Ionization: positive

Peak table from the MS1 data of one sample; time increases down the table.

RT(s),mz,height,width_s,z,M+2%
3,102.093,5.9e0,5,-,-
4,103.962,3.0e0,4,-,-
5,158.964,7.5e1,6,-,-
6,119.060,3.0e0,3,-,-
7,113.967,5.9e1,25,-,-
7,110.974,3.0e0,6,-,-
9,101.059,3.0e0,7,-,-
9,137.965,4.8e0,3,-,-
9,453.776,4.1e0,6,-,-
11,186.964,2.5e1,5,-,-
11,142.964,1.2e1,9,-,-
11,117.938,2.2e1,4,-,-
12,111.981,7.1e0,4,-,-
12,140.958,4.1e0,6,-,-
12,182.962,1.0e1,4,-,-
13,126.939,3.0e0,6,-,-
13,159.974,1.1e1,8,-,-
14,101.056,3.0e0,3,-,-
14,139.971,1.1e1,5,-,-
14,151.950,6.1e0,5,-,-
16,163.958,5.1e0,3,-,-
16,105.965,4.1e0,5,-,-
16,186.959,3.0e1,5,-,-
16,139.033,8.1e0,8,-,-
16,112.014,2.0e0,4,-,-
17,142.964,1.3e1,4,-,-
18,130.973,4.5e1,11,-,-
18,135.950,1.6e1,26,-,-
19,117.941,2.5e1,4,-,-
19,140.956,5.1e0,7,-,-
20,118.944,9.1e0,3,-,-
21,114.076,1.5e1,4,-,-
21,111.977,7.1e0,4,-,-
21,128.957,4.1e1,3,-,-
21,147.957,3.0e0,4,-,-
21,161.066,2.0e0,3,-,-
22,297.066,6.1e0,4,-,-
22,111.993,3.0e0,5,-,-
23,195.930,1.0e1,3,-,-
23,107.068,2.0e0,6,-,-
